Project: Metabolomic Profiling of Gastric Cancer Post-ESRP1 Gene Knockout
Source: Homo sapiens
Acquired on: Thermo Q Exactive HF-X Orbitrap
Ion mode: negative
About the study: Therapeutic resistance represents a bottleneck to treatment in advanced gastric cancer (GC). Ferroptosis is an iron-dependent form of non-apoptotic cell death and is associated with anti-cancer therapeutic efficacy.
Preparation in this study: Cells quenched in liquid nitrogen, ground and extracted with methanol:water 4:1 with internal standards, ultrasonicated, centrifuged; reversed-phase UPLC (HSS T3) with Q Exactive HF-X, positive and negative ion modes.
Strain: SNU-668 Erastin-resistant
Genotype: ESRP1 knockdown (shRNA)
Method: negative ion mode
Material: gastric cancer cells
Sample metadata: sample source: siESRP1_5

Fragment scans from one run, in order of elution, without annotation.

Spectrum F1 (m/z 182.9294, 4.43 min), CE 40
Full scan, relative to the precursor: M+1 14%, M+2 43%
61.9873 100
182.9294 51

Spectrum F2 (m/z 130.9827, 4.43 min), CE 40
102.9875 100
85.0647 47
115.9189 40
57.0470 22

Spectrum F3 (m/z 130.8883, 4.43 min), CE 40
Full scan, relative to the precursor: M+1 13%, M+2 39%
130.8883 100
102.9871 6
85.0647 4

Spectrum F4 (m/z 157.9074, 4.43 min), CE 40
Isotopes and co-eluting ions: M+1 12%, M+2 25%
130.9828 100
61.9873 37
102.9877 32
157.9074 30
86.9927 20
114.9877 19
70.9978 10
131.9842 6
125.8718 5

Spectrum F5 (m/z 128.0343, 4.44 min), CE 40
128.0342 100
61.9874 32
124.5361 17
102.8195 15
57.6547 14
73.3746 14
65.5042 14

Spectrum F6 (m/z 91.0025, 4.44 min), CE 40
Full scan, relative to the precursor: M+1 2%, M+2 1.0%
84.2406 100
80.1427 98
80.0922 92
70.7300 86

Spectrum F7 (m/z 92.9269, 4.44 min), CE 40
92.9269 100
68.6104 6
50.1718 5

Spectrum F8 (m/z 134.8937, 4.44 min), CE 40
134.8939 100
92.0241 10
99.9250 4
61.9878 2
119.1008 2

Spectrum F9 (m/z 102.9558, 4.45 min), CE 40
92.9588 100
92.8845 63
57.0338 61

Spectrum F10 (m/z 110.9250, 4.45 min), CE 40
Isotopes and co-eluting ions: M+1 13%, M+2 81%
110.9251 100
111.0192 70

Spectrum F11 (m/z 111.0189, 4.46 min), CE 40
111.0193 100
90.0643 15

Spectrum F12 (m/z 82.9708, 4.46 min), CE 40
65.5048 100
52.2017 93

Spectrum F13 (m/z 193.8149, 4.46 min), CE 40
160.8413 100
158.8458 10
193.8156 4

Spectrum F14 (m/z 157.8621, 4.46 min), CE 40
130.9826 100
61.9872 41
102.9876 29
86.9926 19
114.9878 18
157.8626 10
70.9977 9
125.8722 6
131.9838 6

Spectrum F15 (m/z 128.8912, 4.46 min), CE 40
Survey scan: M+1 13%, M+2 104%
128.8912 100
102.9875 2
88.0392 2
85.0648 1

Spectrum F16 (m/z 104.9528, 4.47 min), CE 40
92.9584 100
60.2340 33

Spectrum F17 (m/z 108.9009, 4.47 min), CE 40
50.1040 100
79.6906 85

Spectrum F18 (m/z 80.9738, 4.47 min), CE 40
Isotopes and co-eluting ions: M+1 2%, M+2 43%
61.3598 100
63.0139 95

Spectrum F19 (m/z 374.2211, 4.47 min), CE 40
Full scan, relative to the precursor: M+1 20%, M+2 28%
374.2234 100
303.0673 25
119.1224 25
165.1684 20

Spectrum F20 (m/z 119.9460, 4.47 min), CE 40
61.9874 100
92.9588 60
76.9639 12
91.7910 7
96.5998 7
69.4922 6

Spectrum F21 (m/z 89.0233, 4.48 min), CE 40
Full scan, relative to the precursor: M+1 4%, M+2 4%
89.0233 100
87.0077 3
71.0124 2

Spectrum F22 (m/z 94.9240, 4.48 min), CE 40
78.9581 100
94.9238 60
79.9562 6

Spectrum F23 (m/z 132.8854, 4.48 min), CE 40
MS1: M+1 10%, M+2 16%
132.8857 100
92.0247 10
99.9241 5
115.9192 4

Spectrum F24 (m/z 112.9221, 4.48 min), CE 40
112.9223 100
102.9875 30
98.9010 11
91.0551 9

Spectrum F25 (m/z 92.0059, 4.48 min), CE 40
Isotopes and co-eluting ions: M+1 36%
89.4967 100
81.0633 96
68.8216 83

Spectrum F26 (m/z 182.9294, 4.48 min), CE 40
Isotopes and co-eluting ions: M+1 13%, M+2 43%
61.9872 100
182.9293 49

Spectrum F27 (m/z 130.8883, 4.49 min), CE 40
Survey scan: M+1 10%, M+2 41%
130.8884 100
102.9874 5
115.9197 1
85.0655 1

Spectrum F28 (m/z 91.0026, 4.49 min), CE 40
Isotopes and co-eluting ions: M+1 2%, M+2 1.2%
60.7765 100
68.4515 99
52.3965 96

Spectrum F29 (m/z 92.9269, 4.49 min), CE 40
92.9271 100
72.7064 6
80.1432 5
74.0866 5

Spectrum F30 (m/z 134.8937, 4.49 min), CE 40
134.8940 100
92.0243 11
99.9255 3
80.0518 2
